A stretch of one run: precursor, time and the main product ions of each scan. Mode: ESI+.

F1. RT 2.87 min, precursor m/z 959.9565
<p m="209.0878" h="0.18"/> | <p m="251.9468" h="0.17"/> | <p m="283.1531" h="0.03"/> | <p m="398.1698" h="0.11"/> | <p m="411.9164" h="0.04"/> | <p m="454.9559" h="0.09"/> | <p m="475.8368" h="0.17"/> | <p m="489.8921" h="0.07"/> | <p m="493.2766" h="0.12"/> | <p m="536.0130" h="0.09"/> | <p m="543.8553" h="0.04"/> | <p m="545.9800" h="0.10"/> | <p m="546.9517" h="0.06"/> | <p m="563.9637" h="0.04"/> | <p m="677.9567" h="0.06"/> | <p m="687.4039" h="0.09"/> | <p m="781.1856" h="0.06"/> | <p m="902.0112" h="0.26"/> | <p m="942.9866" h="0.09"/> | <p m="957.9479" h="0.12"/> | <p m="958.0117" h="0.20"/> | <p m="959.9637" h="1.00"/>

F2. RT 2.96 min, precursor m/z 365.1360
<p m="181.0895" h="0.14"/> | <p m="190.1012" h="0.12"/> | <p m="243.0639" h="0.11"/> | <p m="268.2312" h="0.12"/> | <p m="281.1254" h="0.24"/> | <p m="288.9981" h="0.10"/> | <p m="318.1530" h="0.19"/> | <p m="323.0327" h="0.14"/> | <p m="360.1539" h="0.14"/> | <p m="363.1790" h="0.15"/> | <p m="365.1409" h="1.00"/>

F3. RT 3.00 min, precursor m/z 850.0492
<p m="107.9651" h="0.03"/> | <p m="213.9685" h="0.04"/> | <p m="234.9612" h="0.04"/> | <p m="236.9685" h="0.03"/> | <p m="246.9314" h="0.04"/> | <p m="291.9316" h="0.04"/> | <p m="315.9451" h="0.04"/> | <p m="317.9554" h="0.03"/> | <p m="431.9456" h="0.03"/> | <p m="521.9520" h="0.03"/> | <p m="525.3049" h="0.03"/> | <p m="543.9627" h="0.06"/> | <p m="569.3995" h="0.03"/> | <p m="635.9799" h="0.06"/> | <p m="655.9561" h="0.04"/> | <p m="656.9736" h="0.04"/> | <p m="667.4185" h="0.04"/> | <p m="675.9728" h="0.17"/> | <p m="696.9689" h="0.05"/> | <p m="808.0017" h="1.00"/> | <p m="808.9967" h="0.14"/> | <p m="850.0456" h="0.55"/>

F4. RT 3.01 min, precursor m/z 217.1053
<p m="97.9918" h="0.38"/> | <p m="136.1282" h="0.09"/> | <p m="154.9926" h="0.16"/> | <p m="217.1057" h="1.00"/>

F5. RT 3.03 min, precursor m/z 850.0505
<p m="191.0165" h="0.05"/> | <p m="203.0265" h="0.06"/> | <p m="245.9357" h="0.12"/> | <p m="248.9046" h="0.04"/> | <p m="299.9313" h="0.05"/> | <p m="317.9272" h="0.04"/> | <p m="349.9832" h="0.04"/> | <p m="396.9240" h="0.05"/> | <p m="407.0581" h="0.04"/> | <p m="411.9411" h="0.07"/> | <p m="413.1799" h="0.07"/> | <p m="422.0019" h="0.05"/> | <p m="431.9406" h="0.06"/> | <p m="525.0905" h="0.04"/> | <p m="543.9568" h="0.12"/> | <p m="552.1083" h="0.05"/> | <p m="563.9603" h="0.05"/> | <p m="675.9916" h="0.15"/> | <p m="806.9224" h="0.04"/> | <p m="808.0018" h="1.00"/> | <p m="809.0031" h="0.21"/> | <p m="850.0432" h="0.61"/>

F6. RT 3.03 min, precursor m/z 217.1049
<p m="111.0752" h="0.22"/> | <p m="112.9829" h="0.27"/> | <p m="180.1490" h="0.21"/> | <p m="210.0263" h="0.12"/> | <p m="217.1025" h="1.00"/>

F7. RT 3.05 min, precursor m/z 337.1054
<p m="161.0282" h="0.11"/> | <p m="277.1803" h="0.08"/> | <p m="294.1799" h="0.09"/> | <p m="301.6776" h="0.07"/> | <p m="311.1989" h="0.11"/> | <p m="313.1377" h="0.05"/> | <p m="337.1086" h="1.00"/>

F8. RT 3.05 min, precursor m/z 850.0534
<p m="237.9544" h="0.03"/> | <p m="248.9155" h="0.04"/> | <p m="299.9273" h="0.07"/> | <p m="319.9364" h="0.03"/> | <p m="339.9403" h="0.04"/> | <p m="355.9482" h="0.03"/> | <p m="431.9402" h="0.05"/> | <p m="543.9771" h="0.04"/> | <p m="563.9627" h="0.09"/> | <p m="563.9996" h="0.04"/> | <p m="583.9829" h="0.04"/> | <p m="655.9825" h="0.05"/> | <p m="675.9810" h="0.19"/> | <p m="676.9821" h="0.05"/> | <p m="808.0034" h="1.00"/> | <p m="808.9193" h="0.03"/> | <p m="809.0007" h="0.22"/> | <p m="810.0126" h="0.05"/> | <p m="850.0448" h="0.18"/>

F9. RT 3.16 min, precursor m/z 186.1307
<p m="79.0197" h="0.14"/> | <p m="109.0574" h="0.21"/> | <p m="128.9617" h="0.07"/> | <p m="143.9959" h="0.07"/> | <p m="150.1340" h="0.12"/> | <p m="162.0072" h="0.24"/> | <p m="163.1168" h="1.00"/> | <p m="163.9693" h="0.11"/> | <p m="167.1111" h="0.20"/> | <p m="180.0198" h="0.20"/>

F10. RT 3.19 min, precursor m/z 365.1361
<p m="287.0779" h="0.64"/> | <p m="300.1826" h="0.52"/> | <p m="301.1423" h="0.68"/> | <p m="306.7593" h="0.52"/> | <p m="306.9385" h="0.62"/> | <p m="307.1542" h="0.56"/> | <p m="315.1756" h="0.51"/> | <p m="319.1514" h="0.52"/> | <p m="340.2123" h="0.32"/> | <p m="341.2019" h="1.00"/> | <p m="342.1794" h="0.78"/> | <p m="343.1756" h="0.54"/> | <p m="348.3625" h="0.41"/>

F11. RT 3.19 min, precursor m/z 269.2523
<p m="95.0854" h="0.35"/> | <p m="115.0832" h="0.41"/> | <p m="171.1428" h="0.39"/> | <p m="210.1919" h="0.43"/> | <p m="211.2032" h="0.22"/> | <p m="215.0599" h="0.16"/> | <p m="226.1443" h="0.05"/> | <p m="229.2124" h="1.00"/>

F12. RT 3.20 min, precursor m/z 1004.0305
<p m="297.0326" h="0.06"/> | <p m="511.8783" h="0.06"/> | <p m="563.9340" h="0.07"/> | <p m="610.3350" h="0.09"/> | <p m="638.8138" h="0.06"/> | <p m="685.1046" h="0.05"/> | <p m="696.8068" h="0.05"/> | <p m="721.2651" h="0.04"/> | <p m="751.4316" h="0.04"/> | <p m="914.9717" h="0.05"/> | <p m="943.9900" h="1.00"/> | <p m="944.9754" h="0.05"/> | <p m="945.0207" h="0.15"/> | <p m="945.9805" h="0.14"/> | <p m="963.1805" h="0.05"/>

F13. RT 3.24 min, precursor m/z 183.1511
<p m="80.9502" h="0.09"/> | <p m="97.9716" h="0.23"/> | <p m="99.0494" h="0.18"/> | <p m="123.1158" h="0.06"/> | <p m="140.9913" h="0.09"/> | <p m="156.1413" h="1.00"/> | <p m="157.1390" h="0.08"/> | <p m="159.9698" h="0.23"/> | <p m="165.1250" h="0.09"/> | <p m="183.1533" h="0.78"/>

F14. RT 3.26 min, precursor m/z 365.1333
<p m="146.9757" h="0.77"/> | <p m="283.1369" h="0.52"/> | <p m="296.0999" h="1.00"/> | <p m="297.1252" h="0.87"/> | <p m="325.2313" h="0.94"/> | <p m="342.1724" h="0.56"/> | <p m="343.1719" h="0.48"/> | <p m="345.0628" h="0.48"/> | <p m="359.2358" h="0.17"/>

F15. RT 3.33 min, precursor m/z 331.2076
<p m="149.0640" h="0.13"/> | <p m="189.0101" h="0.16"/> | <p m="207.1224" h="0.14"/> | <p m="237.2241" h="0.10"/> | <p m="254.2433" h="0.15"/> | <p m="263.0586" h="0.11"/> | <p m="271.2298" h="0.13"/> | <p m="307.1850" h="0.07"/> | <p m="309.1684" h="0.14"/> | <p m="329.2307" h="0.08"/> | <p m="331.2098" h="1.00"/>

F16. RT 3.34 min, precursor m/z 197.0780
<p m="101.9695" h="0.04"/> | <p m="123.1127" h="0.10"/> | <p m="139.1724" h="0.06"/> | <p m="197.0801" h="1.00"/>

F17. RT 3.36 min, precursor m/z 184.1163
<p m="128.9710" h="0.27"/> | <p m="141.9589" h="0.15"/> | <p m="143.0885" h="0.12"/> | <p m="156.1384" h="0.24"/> | <p m="159.9748" h="0.37"/> | <p m="161.1003" h="0.58"/> | <p m="162.0957" h="0.11"/> | <p m="184.1162" h="1.00"/>

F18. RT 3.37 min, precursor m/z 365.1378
<p m="82.9435" h="0.09"/> | <p m="117.0857" h="0.12"/> | <p m="195.1064" h="0.10"/> | <p m="264.8699" h="0.14"/> | <p m="301.1536" h="0.17"/> | <p m="319.1747" h="0.10"/> | <p m="329.9738" h="0.12"/> | <p m="343.1630" h="0.13"/> | <p m="347.3159" h="0.10"/> | <p m="359.2629" h="0.07"/> | <p m="365.1341" h="1.00"/>

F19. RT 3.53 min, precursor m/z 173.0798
<p m="127.0732" h="0.04"/> | <p m="131.9269" h="0.12"/> | <p m="139.0740" h="0.18"/> | <p m="149.9396" h="0.18"/> | <p m="155.1086" h="0.20"/> | <p m="173.0775" h="1.00"/>

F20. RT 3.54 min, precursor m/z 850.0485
<p m="267.0050" h="0.03"/> | <p m="304.9282" h="0.03"/> | <p m="339.9365" h="0.04"/> | <p m="359.9521" h="0.04"/> | <p m="391.9461" h="0.04"/> | <p m="451.9579" h="0.05"/> | <p m="523.9586" h="0.05"/> | <p m="543.9712" h="0.04"/> | <p m="611.1130" h="0.03"/> | <p m="655.9867" h="0.04"/> | <p m="675.9877" h="0.12"/> | <p m="807.9993" h="1.00"/> | <p m="809.0232" h="0.10"/> | <p m="850.0431" h="0.21"/>

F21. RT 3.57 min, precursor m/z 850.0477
<p m="175.9907" h="0.04"/> | <p m="226.9147" h="0.04"/> | <p m="227.9225" h="0.05"/> | <p m="245.9428" h="0.07"/> | <p m="269.9662" h="0.03"/> | <p m="292.1993" h="0.03"/> | <p m="297.9305" h="0.06"/> | <p m="299.9318" h="0.04"/> | <p m="319.9275" h="0.03"/> | <p m="369.9402" h="0.03"/> | <p m="411.9489" h="0.03"/> | <p m="431.9441" h="0.04"/> | <p m="451.9575" h="0.04"/> | <p m="563.9543" h="0.03"/> | <p m="564.9678" h="0.03"/> | <p m="635.9540" h="0.05"/> | <p m="655.9711" h="0.06"/> | <p m="675.9795" h="0.12"/> | <p m="807.9998" h="1.00"/> | <p m="809.0060" h="0.20"/> | <p m="850.0513" h="0.61"/>

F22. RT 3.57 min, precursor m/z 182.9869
<p m="113.9627" h="0.52"/> | <p m="141.9605" h="0.86"/> | <p m="156.1344" h="0.97"/> | <p m="159.9697" h="1.00"/> | <p m="160.9725" h="0.72"/> | <p m="165.0920" h="0.65"/> | <p m="177.9542" h="0.49"/>

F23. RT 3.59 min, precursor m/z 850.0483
<p m="245.9347" h="0.05"/> | <p m="248.9129" h="0.04"/> | <p m="250.9136" h="0.04"/> | <p m="299.9279" h="0.04"/> | <p m="319.9350" h="0.04"/> | <p m="320.9294" h="0.07"/> | <p m="339.9315" h="0.07"/> | <p m="411.9580" h="0.04"/> | <p m="471.9907" h="0.04"/> | <p m="500.9979" h="0.04"/> | <p m="543.9626" h="0.11"/> | <p m="563.9375" h="0.04"/> | <p m="563.9736" h="0.06"/> | <p m="675.9843" h="0.11"/> | <p m="676.9739" h="0.04"/> | <p m="693.9999" h="0.06"/> | <p m="696.9910" h="0.04"/> | <p m="788.0190" h="0.05"/> | <p m="807.9986" h="1.00"/> | <p m="809.0018" h="0.18"/> | <p m="810.0047" h="0.04"/> | <p m="850.0428" h="0.50"/>

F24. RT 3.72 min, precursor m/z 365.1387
<p m="242.1395" h="0.14"/> | <p m="337.1659" h="0.07"/> | <p m="342.1730" h="0.14"/> | <p m="345.1932" h="0.14"/> | <p m="365.1333" h="1.00"/>

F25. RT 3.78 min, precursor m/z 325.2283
<p m="225.1140" h="0.13"/> | <p m="233.1564" h="0.15"/> | <p m="260.9395" h="0.12"/> | <p m="284.2560" h="0.05"/> | <p m="285.2630" h="0.14"/> | <p m="289.1711" h="0.15"/> | <p m="301.1599" h="0.21"/> | <p m="303.1861" h="0.17"/> | <p m="304.1863" h="0.15"/> | <p m="323.2390" h="0.07"/> | <p m="325.2236" h="1.00"/>

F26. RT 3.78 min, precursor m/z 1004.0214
<p m="162.0616" h="0.11"/> | <p m="307.2558" h="0.06"/> | <p m="421.1046" h="0.07"/> | <p m="496.1457" h="0.04"/> | <p m="510.3419" h="0.06"/> | <p m="510.4920" h="0.06"/> | <p m="527.1535" h="0.04"/> | <p m="570.6667" h="0.04"/> | <p m="579.0103" h="0.05"/> | <p m="581.2936" h="0.07"/> | <p m="590.1052" h="0.05"/> | <p m="698.9977" h="0.05"/> | <p m="700.3467" h="0.05"/> | <p m="862.1617" h="0.06"/> | <p m="883.0982" h="0.07"/> | <p m="906.2682" h="0.07"/> | <p m="939.6563" h="0.04"/> | <p m="943.9859" h="1.00"/> | <p m="944.9958" h="0.25"/> | <p m="946.4383" h="0.03"/>

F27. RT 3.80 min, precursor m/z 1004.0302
<p m="115.0555" h="0.06"/> | <p m="266.2881" h="0.04"/> | <p m="640.3542" h="0.05"/> | <p m="671.1240" h="0.06"/> | <p m="718.0071" h="0.08"/> | <p m="744.0152" h="0.05"/> | <p m="758.2362" h="0.05"/> | <p m="829.5186" h="0.04"/> | <p m="902.1446" h="0.06"/> | <p m="943.0417" h="0.04"/> | <p m="943.9871" h="1.00"/> | <p m="944.9963" h="0.33"/> | <p m="945.9823" h="0.04"/> | <p m="946.0356" h="0.05"/>

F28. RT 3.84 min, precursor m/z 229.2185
<p m="103.0762" h="0.36"/> | <p m="121.1050" h="0.21"/> | <p m="136.1256" h="0.05"/> | <p m="146.9616" h="0.27"/> | <p m="183.9542" h="0.12"/> | <p m="207.9397" h="0.28"/> | <p m="211.1350" h="0.24"/> | <p m="211.9366" h="0.20"/> | <p m="229.2163" h="1.00"/>

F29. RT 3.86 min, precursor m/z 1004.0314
<p m="80.9462" h="0.08"/> | <p m="84.0833" h="0.13"/> | <p m="153.0553" h="0.08"/> | <p m="322.8577" h="0.06"/> | <p m="437.2433" h="0.07"/> | <p m="454.8327" h="0.04"/> | <p m="480.9021" h="0.04"/> | <p m="498.1635" h="0.05"/> | <p m="533.2192" h="0.04"/> | <p m="575.7983" h="0.06"/> | <p m="588.0147" h="0.05"/> | <p m="720.8759" h="0.06"/> | <p m="736.9337" h="0.04"/> | <p m="775.4505" h="0.06"/> | <p m="790.0001" h="0.05"/> | <p m="801.5018" h="0.07"/> | <p m="930.7180" h="0.06"/> | <p m="943.9940" h="1.00"/> | <p m="944.9739" h="0.07"/> | <p m="945.0288" h="0.12"/> | <p m="961.9758" h="0.04"/>

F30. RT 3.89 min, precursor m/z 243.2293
<p m="82.9464" h="0.22"/> | <p m="83.0198" h="0.19"/> | <p m="101.0557" h="0.19"/> | <p m="137.1252" h="0.21"/> | <p m="167.1406" h="0.13"/> | <p m="206.1967" h="0.21"/> | <p m="227.0911" h="0.04"/> | <p m="227.1242" h="0.20"/> | <p m="243.2275" h="1.00"/>

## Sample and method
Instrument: maXis
Run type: blank
Data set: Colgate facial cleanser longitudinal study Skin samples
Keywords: Facial cleanser, skin, temporal
